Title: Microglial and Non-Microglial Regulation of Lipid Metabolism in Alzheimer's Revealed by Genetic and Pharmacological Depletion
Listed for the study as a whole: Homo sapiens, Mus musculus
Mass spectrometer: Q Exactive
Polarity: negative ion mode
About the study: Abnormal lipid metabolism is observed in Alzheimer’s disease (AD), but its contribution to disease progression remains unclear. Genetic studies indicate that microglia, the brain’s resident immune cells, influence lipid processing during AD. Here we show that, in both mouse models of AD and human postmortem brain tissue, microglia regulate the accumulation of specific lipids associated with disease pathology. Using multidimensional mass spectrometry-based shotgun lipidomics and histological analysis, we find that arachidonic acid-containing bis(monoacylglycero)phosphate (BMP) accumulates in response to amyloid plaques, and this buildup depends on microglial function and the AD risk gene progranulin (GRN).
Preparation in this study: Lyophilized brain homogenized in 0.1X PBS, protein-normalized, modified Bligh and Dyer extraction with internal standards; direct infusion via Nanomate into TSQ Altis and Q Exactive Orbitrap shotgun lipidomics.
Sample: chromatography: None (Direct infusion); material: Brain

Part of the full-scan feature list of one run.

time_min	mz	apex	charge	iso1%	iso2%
2.06	714.031	5.4e4	-	-	-
2.06	636.027	5.1e4	-	-	-
2.07	844.538	5.3e4	-	-	-
2.07	877.622	4.3e4	-	-	-
2.08	780.552	4.8e4	-	-	-
2.10	693.021	5.0e4	-	-	-
2.11	625.100	5.7e4	-	-	-
2.11	626.948	5.5e4	-	-	-
2.11	782.523	5.3e4	-	-	-
2.11	795.529	5.2e4	-	-	-
2.11	813.517	5.2e4	-	-	-
2.11	678.073	5.1e4	-	-	-
2.13	831.546	4.5e4	-	-	-
2.13	662.061	4.1e4	-	-	-
2.14	820.620	5.4e4	-	-	-
2.15	709.454	5.6e4	-	-	-
2.15	826.576	5.3e4	-	-	-
2.15	803.467	5.1e4	-	-	-
2.18	752.919	5.8e4	-	-	-
2.18	695.079	5.8e4	-	-	-
2.19	573.104	5.7e4	-	-	-
2.19	528.306	4.9e4	-	-	-
2.24	910.933	4.6e4	-	-	-
2.24	871.557	4.5e4	-	-	-
2.25	803.467	5.5e4	-	-	-
2.26	743.437	5.1e4	-	-	-
2.26	634.957	4.6e4	-	-	-
2.27	745.434	6.0e4	-	-	-
2.27	793.433	5.7e4	-	-	-
2.27	737.485	5.5e4	-	-	-
2.27	871.928	5.3e4	-	-	-
2.27	700.948	5.0e4	-	-	-
2.28	752.548	4.8e4	-	-	-
2.28	684.583	4.8e4	-	-	-
2.29	784.482	5.9e4	-	-	-
2.29	867.545	5.8e4	-	-	-
2.29	971.920	4.3e4	-	-	-
2.30	693.441	5.3e4	-	-	-
2.30	854.516	4.9e4	-	-	-
2.30	785.041	4.7e4	-	-	-
2.30	877.621	4.4e4	-	-	-
2.30	610.447	4.2e4	-	-	-
2.32	630.096	5.7e4	-	-	-
2.32	818.949	5.1e4	-	-	-
2.32	600.972	4.9e4	-	-	-
2.32	894.478	4.6e4	-	-	-
2.35	768.933	5.6e4	-	-	-
2.35	743.437	5.3e4	-	-	-
2.35	803.051	5.0e4	-	-	-
2.35	804.469	5.7e4	-	-	-
2.35	709.454	5.2e4	-	-	-
2.35	589.044	4.9e4	-	-	-
2.36	551.089	6.0e4	-	-	-
2.36	818.932	5.8e4	-	-	-
2.36	867.545	5.6e4	-	-	-
2.36	813.516	5.6e4	-	-	-
2.36	878.493	5.6e4	-	-	-
2.36	645.126	5.5e4	-	-	-
2.36	683.466	5.5e4	-	-	-
2.36	655.947	5.4e4	-	-	-
2.36	831.545	5.1e4	-	-	-
2.37	759.488	6.0e4	-	-	-
2.37	584.948	5.7e4	-	-	-
2.37	780.563	5.5e4	-	-	-
2.37	681.063	5.4e4	-	-	-
2.39	572.477	5.3e4	-	-	-
2.40	780.552	6.0e4	-	-	-
2.40	621.285	4.7e4	-	-	-
2.42	836.940	5.4e4	-	-	-
2.43	876.582	5.8e4	-	-	-
2.43	645.106	5.7e4	-	-	-
2.43	534.951	5.6e4	-	-	-
2.43	552.955	5.5e4	-	-	-
2.43	801.054	4.9e4	-	-	-
2.43	573.327	4.8e4	-	-	-
2.43	636.027	4.5e4	-	-	-
2.43	681.440	3.9e4	-	-	-
2.44	634.957	4.9e4	-	-	-
2.45	755.074	5.7e4	-	-	-
2.45	837.012	4.2e4	-	-	-
2.45	893.616	4.1e4	-	-	-
2.46	643.443	5.0e4	-	-	-
2.46	680.506	3.9e4	-	-	-
2.46	886.937	3.8e4	-	-	-
2.47	684.583	4.8e4	-	-	-
2.47	631.029	3.9e4	-	-	-
2.47	611.083	3.8e4	-	-	-
2.48	784.482	5.9e4	-	-	-
2.48	705.944	5.0e4	-	-	-
2.48	821.624	4.5e4	-	-	-
2.48	658.522	4.1e4	-	-	-
2.48	834.944	4.9e4	-	-	-
2.50	579.120	5.9e4	-	-	-
2.50	834.572	5.4e4	-	-	-
2.50	672.979	4.7e4	-	-	-
2.51	850.604	5.4e4	-	-	-
2.52	844.538	4.4e4	-	-	-
2.52	887.922	4.2e4	-	-	-
2.53	794.965	5.8e4	-	-	-
2.54	876.426	6.0e4	-	-	-
2.54	826.576	5.5e4	-	-	-
2.54	871.927	5.1e4	-	-	-
2.54	941.915	5.0e4	-	-	-
2.55	771.026	5.2e4	-	-	-
2.55	810.977	3.6e4	-	-	-
2.55	806.565	5.9e4	-	-	-
2.55	759.488	5.7e4	-	-	-
2.55	815.551	5.5e4	-	-	-
2.55	670.955	5.5e4	-	-	-
2.55	552.971	5.3e4	-	-	-
2.55	703.103	4.5e4	-	-	-
2.55	818.932	4.3e4	-	-	-
2.56	910.548	4.1e4	-	-	-
2.57	683.466	5.6e4	-	-	-
2.57	782.562	4.7e4	-	-	-
2.57	639.017	4.5e4	-	-	-
2.57	572.477	4.5e4	-	-	-
2.57	808.557	4.1e4	-	-	-
2.59	623.005	4.8e4	-	-	-
2.61	684.954	5.6e4	-	-	-
2.61	584.948	5.5e4	-	-	-
2.61	729.040	4.7e4	-	-	-
2.61	611.083	3.8e4	-	-	-
2.62	776.432	5.9e4	-	-	-
2.62	891.918	5.8e4	-	-	-
2.62	667.940	5.5e4	-	-	-
2.62	831.520	4.2e4	-	-	-
2.62	971.920	4.1e4	-	-	-
2.63	793.555	5.1e4	-	-	-
2.63	643.444	4.9e4	-	-	-
2.63	926.422	4.8e4	-	-	-
2.63	810.940	4.5e4	-	-	-
2.63	777.016	4.2e4	-	-	-
2.64	539.261	5.5e4	-	-	-
2.64	850.604	5.0e4	-	-	-
2.64	593.135	5.0e4	-	-	-
2.64	768.512	4.7e4	-	-	-
2.65	760.944	5.0e4	-	-	-
2.66	988.923	5.8e4	-	-	-
2.67	520.949	5.1e4	-	-	-
2.67	769.565	4.6e4	-	-	-
2.67	565.104	4.3e4	-	-	-
2.68	832.511	6.0e4	-	-	-
2.68	787.038	5.9e4	-	-	-
2.68	840.561	5.5e4	-	-	-
2.68	822.996	5.2e4	-	-	-
2.68	752.547	4.7e4	-	-	-
2.68	806.984	4.4e4	-	-	-
2.68	602.952	4.4e4	-	-	-
2.68	660.444	3.9e4	-	-	-
2.69	808.557	5.3e4	-	-	-
2.69	782.947	4.9e4	-	-	-
2.69	767.395	4.4e4	-	-	-
2.69	584.948	4.8e4	-	-	-
2.70	781.510	5.3e4	-	-	-
2.71	893.616	5.4e4	-	-	-
2.71	581.117	4.6e4	-	-	-
2.71	705.944	3.8e4	-	-	-
2.74	836.468	4.9e4	-	-	-
2.75	759.488	5.7e4	-	-	-
2.75	844.602	5.5e4	-	-	-
2.75	848.590	4.4e4	-	-	-
2.76	834.572	5.0e4	-	-	-
2.76	943.503	4.4e4	-	-	-
2.77	941.914	5.9e4	-	-	-
2.77	620.958	5.4e4	-	-	-
2.77	572.477	4.9e4	-	-	-
2.77	780.564	4.5e4	-	-	-
2.78	763.520	4.9e4	-	-	-
2.79	684.583	5.0e4	-	-	-
2.79	645.045	4.8e4	-	-	-
2.79	988.924	4.8e4	-	-	-
2.79	850.604	4.3e4	-	-	-
2.79	769.498	4.1e4	-	-	-
2.80	826.430	5.9e4	-	-	-
2.80	585.050	5.3e4	-	-	-
2.80	758.929	4.8e4	-	-	-
2.81	760.944	4.9e4	-	-	-
2.81	683.466	4.8e4	-	-	-
2.81	672.979	3.5e4	-	-	-
2.82	814.718	4.5e4	-	-	-
2.83	793.433	5.8e4	-	-	-
2.83	634.958	4.9e4	-	-	-
2.83	794.965	4.6e4	-	-	-
2.83	670.955	4.5e4	-	-	-
2.83	831.521	3.3e4	-	-	-
2.83	782.563	5.2e4	-	-	-
2.83	754.493	4.4e4	-	-	-
2.84	709.454	5.3e4	-	-	-
2.84	842.586	5.1e4	-	-	-
2.84	826.576	4.9e4	-	-	-
2.84	780.552	4.6e4	-	-	-
2.84	822.558	4.5e4	-	-	-
2.84	630.491	4.3e4	-	-	-
2.84	630.536	3.9e4	-	-	-
2.85	821.624	5.4e4	-	-	-
2.86	867.545	5.9e4	-	-	-
2.86	771.025	4.9e4	-	-	-
2.87	528.306	5.6e4	-	-	-
2.87	920.608	4.0e4	-	-	-
